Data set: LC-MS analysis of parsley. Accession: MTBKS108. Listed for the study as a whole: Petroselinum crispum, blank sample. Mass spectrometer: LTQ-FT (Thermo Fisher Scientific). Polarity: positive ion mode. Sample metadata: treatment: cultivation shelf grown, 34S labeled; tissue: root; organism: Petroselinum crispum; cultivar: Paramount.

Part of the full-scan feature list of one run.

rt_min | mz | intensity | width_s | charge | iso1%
18.44 | 1059.3713 | 2.1e4 | 113 | - | -
18.49 | 379.0994 | 1.1e5 | 156 | - | -
18.56 | 721.2179 | 2.7e4 | 172 | - | -
18.69 | 719.2356 | 1.0e5 | 134 | - | -
18.79 | 705.2376 | 1.8e4 | 126 | - | -
18.85 | 487.2125 | 7.2e4 | 156 | - | -
18.85 | 720.2392 | 3.1e4 | 131 | - | -
19.02 | 699.3087 | 4.4e4 | 130 | - | -
19.08 | 700.2846 | 7.5e4 | 162 | 1 | 33
19.26 | 470.2200 | 1.1e5 | 45 | 1 | 21
19.48 | 441.0683 | 1.4e4 | 132 | - | -
19.62 | 386.2013 | 7.5e4 | 136 | - | -
19.66 | 394.0549 | 1.3e4 | 115 | - | -
19.76 | 862.3368 | 1.4e4 | 25 | - | -
19.84 | 522.2004 | 4.4e4 | 24 | 1 | 24
19.84 | 543.1309 | 1.7e4 | 22 | - | -
19.91 | 662.2133 | 1.7e4 | 59 | 1 | 29
20.02 | 474.2161 | 2.5e4 | 55 | 1 | 22
20.20 | 305.1700 | 2.0e4 | 11 | - | -
20.34 | 650.2231 | 1.3e5 | 11 | - | -
20.34 | 562.9547 | 2.3e4 | 26 | - | -
20.34 | 516.9745 | 2.0e4 | 26 | - | -
20.34 | 614.7404 | 1.7e4 | 43 | - | -
20.40 | 437.9717 | 1.3e5 | 14 | - | -
20.40 | 631.0056 | 1.1e5 | 12 | - | -
20.40 | 193.0340 | 1.0e5 | 12 | - | -
20.40 | 402.0868 | 1.0e5 | 12 | - | -
20.40 | 438.9793 | 9.6e4 | 14 | - | -
20.40 | 409.0185 | 9.1e4 | 14 | - | -
20.40 | 423.0163 | 5.3e4 | 12 | - | -
20.40 | 601.0455 | 5.0e4 | 12 | - | -
20.40 | 230.9897 | 4.5e4 | 14 | - | -
20.40 | 519.2123 | 2.2e4 | 76 | - | -
20.40 | 964.8343 | 2.1e4 | 28 | - | -
20.40 | 1124.1148 | 1.8e4 | 28 | - | -
20.40 | 677.0225 | 1.6e4 | 13 | - | -
20.40 | 747.0868 | 1.6e4 | 20 | - | -
20.40 | 560.3226 | 1.5e4 | 20 | - | -
20.48 | 256.1290 | 3.4e4 | 11 | - | -
20.48 | 562.1964 | 3.2e4 | 17 | - | -
20.48 | 964.8230 | 1.4e4 | 46 | - | -
20.54 | 778.1079 | 8.9e4 | 21 | 1 | 71
20.54 | 571.1261 | 8.8e4 | 26 | - | -
20.54 | 749.1545 | 6.6e4 | 12 | - | -
20.54 | 555.1522 | 4.7e4 | 29 | 1 | 22
20.54 | 890.3341 | 2.0e4 | 24 | - | -
20.64 | 587.0885 | 3.8e4 | 39 | - | -
20.64 | 557.1274 | 2.2e4 | 23 | - | -
20.64 | 911.2615 | 1.8e4 | 15 | - | -
20.73 | 926.2183 | 2.8e4 | 40 | 1 | 83
20.83 | 586.0815 | 2.5e4 | 38 | - | -
20.88 | 487.2128 | 6.3e4 | 119 | - | -
20.92 | 703.2610 | 7.3e4 | 127 | 1 | 32
20.92 | 720.2399 | 4.0e4 | 116 | - | -
20.92 | 701.2900 | 2.2e4 | 135 | - | -
20.98 | 446.1501 | 2.5e4 | 20 | - | -
21.05 | 309.0787 | 1.3e5 | 19 | 2 | 23
21.05 | 617.1499 | 6.6e4 | 22 | 1 | 22
21.05 | 479.1469 | 6.2e4 | 22 | 2 | 38
21.05 | 649.2150 | 4.9e4 | 22 | 2 | 52
21.05 | 259.0810 | 2.4e4 | 57 | - | -
21.05 | 1059.3756 | 1.9e4 | 20 | 1 | 30
21.05 | 819.2864 | 1.8e4 | 19 | 2 | 74
21.12 | 719.2359 | 1.2e5 | 116 | - | -
21.12 | 705.2373 | 2.3e4 | 48 | - | -
21.12 | 394.0546 | 2.1e4 | 37 | - | -
21.12 | 721.2298 | 2.1e4 | 125 | 1 | 29
21.12 | 734.1905 | 2.0e4 | 43 | - | -
21.12 | 308.0808 | 2.0e4 | 22 | - | -
21.12 | 441.0683 | 1.6e4 | 43 | - | -
21.21 | 473.1857 | 1.7e4 | 58 | - | -
21.36 | 764.2431 | 1.5e4 | 60 | - | -
21.44 | 259.0909 | 7.9e4 | 21 | - | -
21.44 | 339.0912 | 5.1e4 | 24 | - | -
21.44 | 763.2260 | 4.0e4 | 24 | - | -
21.44 | 423.0898 | 3.5e4 | 24 | - | -
21.44 | 321.0811 | 3.1e4 | 24 | - | -
21.44 | 786.2829 | 2.8e4 | 21 | - | -
21.44 | 747.2518 | 2.5e4 | 29 | 1 | 44
21.44 | 430.1913 | 2.2e4 | 32 | - | -
21.44 | 262.0917 | 2.0e4 | 27 | - | -
21.44 | 385.1327 | 1.7e4 | 27 | - | -
21.44 | 171.0763 | 1.3e4 | 30 | - | -
21.44 | 612.6475 | 1.2e4 | 82 | - | -
21.52 | 292.1020 | 2.2e4 | 15 | - | -
21.52 | 967.4185 | 1.6e4 | 80 | - | -
21.52 | 959.6777 | 1.3e4 | 95 | - | -
21.52 | 747.0938 | 1.2e4 | 46 | - | -
21.60 | 226.1283 | 7.1e4 | 26 | - | -
21.60 | 295.1019 | 7.0e4 | 106 | 1 | 16
21.60 | 548.2025 | 3.0e4 | 13 | 2 | 47
21.60 | 614.3189 | 2.7e4 | 32 | - | -
21.60 | 254.1595 | 2.4e4 | 21 | - | -
21.60 | 964.8243 | 1.8e4 | 57 | - | -
21.60 | 247.0578 | 1.6e4 | 16 | - | -
21.60 | 439.1782 | 1.6e4 | 13 | - | -
21.60 | 436.1695 | 1.4e4 | 16 | - | -
21.60 | 570.1958 | 1.4e4 | 18 | - | -
21.64 | 379.0995 | 1.5e5 | 113 | 1 | 14
21.64 | 417.1959 | 9.4e4 | 21 | 1 | 15
21.64 | 700.2879 | 5.8e4 | 133 | - | -
21.64 | 363.1257 | 5.5e4 | 116 | 1 | 14
21.64 | 470.1067 | 5.1e4 | 26 | 1 | 41
21.64 | 441.1539 | 4.2e4 | 21 | - | -
21.64 | 371.1538 | 3.2e4 | 12 | - | -
21.64 | 510.1758 | 3.2e4 | 21 | - | -
21.64 | 209.1016 | 3.0e4 | 29 | - | -
21.64 | 444.1555 | 2.6e4 | 13 | - | -
21.64 | 670.1046 | 2.5e4 | 24 | - | -
21.64 | 340.1085 | 2.0e4 | 21 | - | -
21.64 | 614.7382 | 1.8e4 | 54 | - | -
21.64 | 614.2227 | 1.7e4 | 18 | - | -
21.64 | 571.2249 | 1.6e4 | 18 | - | -
21.64 | 434.2207 | 1.4e4 | 16 | - | -
21.64 | 406.1294 | 1.4e4 | 19 | - | -
21.64 | 781.2881 | 1.3e4 | 19 | - | -
21.69 | 573.1969 | 3.1e4 | 32 | - | -
21.69 | 602.1490 | 2.7e4 | 35 | - | -
21.69 | 341.1439 | 2.7e4 | 109 | - | -
21.69 | 935.1983 | 2.0e4 | 24 | 1 | 55
21.69 | 325.1126 | 1.9e4 | 26 | - | -
21.69 | 802.1455 | 1.6e4 | 24 | - | -
21.74 | 549.2401 | 3.2e4 | 35 | - | -
21.79 | 726.3371 | 2.9e4 | 60 | 1 | 36
21.79 | 462.0082 | 1.6e4 | 30 | - | -
21.84 | 346.0864 | 1.6e4 | 25 | - | -
21.90 | 935.1901 | 2.1e4 | 39 | - | -
21.90 | 508.1650 | 1.6e4 | 20 | - | -
22.01 | 510.1655 | 1.7e4 | 18 | - | -
22.07 | 594.0521 | 1.3e4 | 34 | - | -
22.11 | 594.0488 | 1.4e4 | 44 | 1 | 60
22.24 | 545.2178 | 2.7e4 | 59 | 1 | 30
22.24 | 441.0682 | 1.5e4 | 43 | - | -
22.62 | 472.2378 | 1.6e5 | 51 | 1 | 22
22.62 | 429.1497 | 1.6e4 | 16 | - | -
22.98 | 530.1986 | 2.4e4 | 17 | - | -
23.10 | 229.1542 | 1.3e4 | 111 | - | -
23.16 | 424.1066 | 2.5e4 | 118 | - | -
23.16 | 390.1388 | 2.4e4 | 30 | - | -
23.23 | 388.1807 | 4.5e4 | 21 | - | -
23.53 | 464.1755 | 1.5e5 | 17 | - | -
23.61 | 474.2171 | 4.9e4 | 25 | 1 | 26
23.61 | 522.3783 | 1.8e4 | 30 | - | -
23.68 | 516.2268 | 2.4e4 | 16 | 1 | 48
23.68 | 610.2317 | 1.6e4 | 22 | - | -
23.81 | 502.2490 | 7.9e4 | 13 | - | -
23.81 | 402.1597 | 2.2e4 | 22 | - | -
23.89 | 388.1806 | 1.0e5 | 19 | - | -
23.89 | 325.1121 | 2.1e4 | 40 | - | -
23.89 | 409.1085 | 1.8e4 | 19 | - | -
23.98 | 552.2274 | 8.4e4 | 19 | 1 | 30
23.98 | 241.1543 | 3.5e4 | 52 | - | -
24.05 | 522.2173 | 1.1e5 | 29 | 1 | 27
24.05 | 182.0809 | 9.2e4 | 23 | - | -
24.05 | 524.1952 | 7.7e4 | 18 | - | -
24.05 | 660.2116 | 6.1e4 | 23 | 1 | 29
24.05 | 383.1441 | 5.7e4 | 46 | 1 | 19
24.05 | 572.1954 | 1.6e4 | 18 | - | -
24.19 | 614.2956 | 1.6e4 | 35 | - | -
24.54 | 474.2173 | 4.5e4 | 20 | - | -
24.54 | 522.3765 | 1.5e4 | 30 | - | -
24.54 | 818.2883 | 1.4e4 | 20 | - | -
24.60 | 610.2331 | 6.5e4 | 24 | 1 | 26
24.60 | 827.2165 | 1.5e4 | 30 | - | -
24.66 | 483.1007 | 9.8e4 | 44 | 1 | 25
24.77 | 540.1224 | 7.0e4 | 47 | 1 | 24
24.77 | 496.1652 | 5.3e4 | 51 | - | -
24.85 | 479.1385 | 1.6e4 | 65 | - | -
24.97 | 825.2341 | 1.1e5 | 23 | 1 | 30
24.97 | 882.2530 | 5.9e4 | 19 | 1 | 36
24.97 | 836.3024 | 5.1e4 | 26 | 1 | 43
24.97 | 677.0228 | 1.6e4 | 30 | - | -
25.01 | 538.1723 | 1.1e5 | 14 | 2 | 47
25.01 | 705.2355 | 1.1e5 | 17 | 1 | 30
25.01 | 363.1259 | 1.1e5 | 22 | 1 | 17
25.01 | 530.1859 | 7.2e4 | 14 | 2 | 45
25.01 | 360.1168 | 4.2e4 | 17 | - | -
25.01 | 698.1853 | 3.3e4 | 11 | - | -
25.01 | 812.3776 | 2.9e4 | 10 | - | -
25.01 | 1040.4248 | 2.6e4 | 17 | - | -
25.01 | 1127.6282 | 1.9e4 | 19 | - | -
25.01 | 959.6734 | 1.9e4 | 23 | - | -
25.01 | 967.4139 | 1.7e4 | 19 | - | -
25.01 | 1120.6109 | 1.6e4 | 39 | - | -
25.01 | 562.0722 | 1.5e4 | 44 | - | -
25.01 | 457.1090 | 1.4e4 | 17 | - | -
25.01 | 424.1811 | 1.3e4 | 14 | - | -
25.05 | 681.2820 | 1.5e5 | 14 | 1 | 28
25.05 | 734.1924 | 1.5e5 | 17 | 1 | 36
25.05 | 549.2386 | 1.5e5 | 14 | - | -
25.05 | 259.0811 | 1.1e5 | 14 | - | -
25.05 | 813.3193 | 1.1e5 | 11 | - | -
25.05 | 490.2126 | 1.1e5 | 11 | - | -
25.05 | 877.8046 | 1.1e5 | 14 | - | -
25.05 | 1074.3285 | 1.1e5 | 14 | 1 | 43
25.05 | 427.1445 | 1.1e5 | 14 | 1 | 17
25.05 | 1045.3782 | 9.6e4 | 14 | - | -
25.05 | 870.3218 | 8.5e4 | 14 | 2 | 53
25.05 | 1047.8753 | 7.9e4 | 11 | 2 | 168
25.05 | 863.3301 | 7.5e4 | 14 | 2 | 68
